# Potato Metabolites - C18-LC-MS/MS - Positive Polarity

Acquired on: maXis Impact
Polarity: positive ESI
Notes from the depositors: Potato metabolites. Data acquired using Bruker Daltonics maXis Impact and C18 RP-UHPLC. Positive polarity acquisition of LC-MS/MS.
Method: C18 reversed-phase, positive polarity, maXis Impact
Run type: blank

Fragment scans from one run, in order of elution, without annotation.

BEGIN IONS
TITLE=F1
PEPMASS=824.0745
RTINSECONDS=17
138.019 49
173.080 57
203.053 999
204.058 116
205.007 51
218.045 50
221.062 50
353.013 85
361.015 50
365.111 141
384.845 51
394.987 62
419.956 54
424.025 57
439.955 51
446.922 58
462.876 58
477.404 53
552.927 82
557.420 57
557.890 51
597.293 53
604.844 54
622.040 108
644.013 536
645.018 118
683.762 80
742.784 54
END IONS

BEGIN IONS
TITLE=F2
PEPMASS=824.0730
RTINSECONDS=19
203.052 999
204.057 93
205.055 65
227.041 61
291.006 61
316.994 61
366.107 101
387.863 97
402.906 87
414.409 83
456.872 83
460.893 67
461.939 63
465.896 67
489.866 77
529.825 71
536.947 63
540.672 67
542.819 87
545.300 103
562.294 89
562.789 63
596.394 91
619.098 109
644.016 480
645.016 109
645.971 73
820.988 87
END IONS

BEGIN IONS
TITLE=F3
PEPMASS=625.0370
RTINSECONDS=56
289.943 25
331.955 29
393.970 42
413.975 33
415.972 36
455.984 43
475.993 39
477.987 59
478.991 28
540.005 160
541.007 44
558.015 48
559.015 21
622.028 999
623.031 410
END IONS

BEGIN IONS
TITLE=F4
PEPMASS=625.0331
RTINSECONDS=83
289.942 20
331.954 24
351.959 26
393.968 54
413.975 29
415.970 32
455.987 45
475.991 52
477.988 71
540.005 176
541.010 46
558.018 58
622.028 999
623.031 386
END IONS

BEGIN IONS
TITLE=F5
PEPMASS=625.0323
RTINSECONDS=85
331.953 29
393.971 46
413.978 27
415.971 30
455.987 41
475.992 56
477.989 85
540.007 141
541.007 41
558.016 67
622.029 999
623.032 378
END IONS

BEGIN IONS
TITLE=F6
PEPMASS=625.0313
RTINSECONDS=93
289.943 23
331.954 28
393.969 51
413.975 35
415.975 25
455.986 33
475.993 38
477.989 69
478.989 26
540.005 153
541.005 45
558.015 79
622.028 999
623.032 361
END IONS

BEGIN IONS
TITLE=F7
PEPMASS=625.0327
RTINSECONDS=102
331.953 22
393.973 33
413.975 34
415.971 29
455.988 37
475.993 35
477.987 68
540.005 137
541.010 44
558.015 52
622.028 999
623.029 351
END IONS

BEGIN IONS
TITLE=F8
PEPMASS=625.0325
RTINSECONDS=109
289.942 21
331.954 42
351.958 26
353.951 20
393.968 38
413.977 24
415.969 21
455.987 28
475.993 32
477.989 66
540.006 147
541.009 31
558.017 43
622.028 999
623.030 351
END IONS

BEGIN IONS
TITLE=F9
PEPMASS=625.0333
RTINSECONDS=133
269.936 25
331.952 26
351.957 28
393.971 35
413.978 30
415.971 29
455.985 35
475.994 50
477.989 67
540.005 159
541.009 41
558.015 65
622.029 999
623.030 353
END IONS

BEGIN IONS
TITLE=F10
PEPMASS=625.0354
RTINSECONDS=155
287.946 20
289.943 31
331.955 26
351.959 29
393.969 53
413.975 28
415.968 30
455.988 49
475.993 51
477.988 92
540.006 178
541.008 47
558.013 60
622.029 999
623.031 405
END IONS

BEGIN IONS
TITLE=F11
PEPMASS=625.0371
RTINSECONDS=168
309.951 20
331.951 47
393.971 47
415.975 27
455.985 43
475.992 47
477.987 64
540.006 162
541.006 33
558.018 56
622.029 999
623.032 359
END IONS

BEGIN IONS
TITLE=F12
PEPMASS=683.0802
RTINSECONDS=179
168.972 76
178.963 70
185.063 84
256.924 53
276.012 67
280.983 62
288.991 72
306.964 73
311.927 75
330.983 65
331.946 89
351.964 53
398.440 54
406.794 61
450.865 67
457.983 81
458.020 65
475.998 65
477.988 82
527.918 79
534.466 61
540.002 112
559.034 76
588.829 65
621.544 67
622.028 999
623.037 335
659.958 54
END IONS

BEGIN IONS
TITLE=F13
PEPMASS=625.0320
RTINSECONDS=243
289.943 25
331.955 27
333.952 26
393.970 60
413.972 42
415.968 32
455.987 47
457.983 26
475.993 40
477.988 66
478.991 23
540.007 201
541.010 57
558.017 59
622.029 999
623.030 455
END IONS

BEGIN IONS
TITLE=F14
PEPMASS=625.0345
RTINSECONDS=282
269.936 21
289.940 31
331.954 28
351.963 37
393.970 53
413.974 35
415.975 42
455.986 50
457.990 23
475.993 78
477.989 77
478.988 38
540.005 185
541.007 45
558.017 54
622.029 999
623.031 343
END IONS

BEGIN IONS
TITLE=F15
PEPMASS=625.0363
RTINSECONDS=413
125.991 24
289.941 40
291.935 22
329.954 25
331.953 32
373.962 25
393.972 38
413.977 52
415.971 27
455.987 54
457.983 30
475.994 38
476.997 20
477.988 91
540.006 170
541.007 32
558.016 63
559.013 29
622.027 999
623.032 431
END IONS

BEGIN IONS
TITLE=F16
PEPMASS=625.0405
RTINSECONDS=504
331.952 31
351.957 22
393.971 66
413.981 21
415.971 41
455.988 45
456.994 21
475.990 37
477.988 81
478.991 23
540.005 209
541.012 48
558.016 67
559.014 26
622.028 999
622.140 21
623.031 359
END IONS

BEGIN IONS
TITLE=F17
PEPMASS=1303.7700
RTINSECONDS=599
97.030 144
115.044 146
138.054 80
204.085 209
211.056 82
261.045 84
295.106 91
324.130 84
366.137 78
400.885 107
486.173 89
599.618 78
637.604 82
646.633 98
652.633 93
664.620 999
665.622 375
666.639 169
667.632 87
675.113 98
730.824 111
794.641 104
812.123 115
914.882 84
1001.426 93
1100.683 80
1109.831 80
1256.618 89
END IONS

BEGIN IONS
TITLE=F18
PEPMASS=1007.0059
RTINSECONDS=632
91.037 129
115.046 168
127.034 149
133.050 278
145.044 157
150.143 138
162.076 308
205.073 138
243.027 116
261.043 209
262.250 173
280.273 165
319.115 116
324.129 677
486.180 286
487.188 182
526.644 116
618.836 129
652.603 118
664.620 999
665.626 597
666.619 143
751.295 267
760.186 198
819.352 118
892.919 151
922.245 245
923.247 160
END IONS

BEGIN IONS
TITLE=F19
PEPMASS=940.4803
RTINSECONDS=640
91.040 84
123.112 96
133.048 154
144.063 159
162.076 566
204.083 89
259.083 93
261.032 203
263.276 103
280.264 114
294.113 94
298.277 166
324.127 569
426.399 89
486.182 398
486.283 100
488.188 91
598.141 117
618.231 114
646.597 124
664.625 999
665.626 679
666.630 138
669.128 86
705.008 96
760.187 217
762.185 93
922.240 185
END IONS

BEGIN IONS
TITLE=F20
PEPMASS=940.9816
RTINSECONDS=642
115.035 114
127.037 312
144.066 105
145.050 193
162.076 680
186.085 105
261.038 257
288.110 157
324.127 578
325.135 205
339.030 100
437.070 145
486.179 328
487.192 112
598.134 157
599.139 117
618.235 200
662.223 100
663.528 143
664.625 999
665.627 497
666.635 102
760.189 347
761.221 136
778.903 102
859.951 105
922.235 205
923.249 193
END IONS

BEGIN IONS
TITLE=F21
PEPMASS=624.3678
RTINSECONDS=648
287.948 21
290.927 23
331.952 24
393.973 48
413.976 27
415.973 27
455.987 25
475.992 38
477.991 53
540.004 166
541.009 30
558.019 53
622.028 999
END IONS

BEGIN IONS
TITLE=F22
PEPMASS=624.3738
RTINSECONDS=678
331.955 25
393.971 41
413.978 21
415.974 21
455.989 23
475.994 35
477.986 80
540.005 149
541.011 27
558.016 54
622.028 999
END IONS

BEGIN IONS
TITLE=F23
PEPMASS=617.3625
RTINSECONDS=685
98.984 393
99.040 427
107.082 460
107.967 528
111.044 505
121.069 494
133.107 842
144.948 449
149.946 449
158.985 393
162.073 999
186.961 404
249.015 404
261.037 483
269.997 471
281.256 404
290.010 438
290.267 415
356.351 393
393.977 606
413.973 460
453.208 427
475.999 539
477.987 730
540.003 909
558.022 483
591.607 618
615.043 438
END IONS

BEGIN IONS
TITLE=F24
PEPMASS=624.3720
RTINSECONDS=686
125.996 24
289.943 23
331.953 29
351.958 32
393.970 67
413.975 29
415.977 23
455.985 32
457.981 21
475.995 56
477.988 82
540.005 150
541.005 39
558.019 71
622.029 999
END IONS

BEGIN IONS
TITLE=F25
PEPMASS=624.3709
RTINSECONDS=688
331.952 25
351.958 22
393.969 35
413.979 43
415.972 24
455.990 21
475.993 31
477.987 72
540.004 164
541.007 25
558.012 73
622.029 999
END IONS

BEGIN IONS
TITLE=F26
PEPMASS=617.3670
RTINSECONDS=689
99.042 417
150.075 689
162.045 388
162.075 921
163.064 369
171.950 466
184.882 369
232.063 427
245.930 330
248.915 388
261.032 485
269.931 330
287.950 330
290.009 504
290.925 679
293.999 407
298.279 417
298.860 378
331.952 378
342.955 330
371.968 446
413.977 699
415.976 534
455.983 747
476.004 757
477.990 524
540.013 999
572.225 407
END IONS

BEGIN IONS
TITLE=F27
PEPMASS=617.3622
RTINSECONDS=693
145.049 278
162.050 270
162.073 437
206.973 236
209.024 243
216.007 270
222.979 250
225.931 243
245.115 236
245.933 270
246.923 250
248.936 347
261.031 520
298.279 298
299.281 368
301.899 291
331.953 278
415.968 354
435.985 236
455.983 243
476.000 472
477.976 500
485.887 298
538.017 284
540.006 999
544.261 257
558.012 305
598.139 284
END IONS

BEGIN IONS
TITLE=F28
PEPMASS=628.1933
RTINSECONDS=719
133.024 142
147.065 123
149.042 150
208.043 155
223.064 666
224.063 133
225.043 294
226.054 167
266.995 201
281.048 341
282.048 137
283.042 145
285.010 420
286.011 196
299.064 261
300.066 238
341.018 181
342.018 145
355.071 999
356.069 504
357.068 219
359.027 300
371.100 317
372.103 130
373.091 165
418.052 106
430.079 110
445.117 113
END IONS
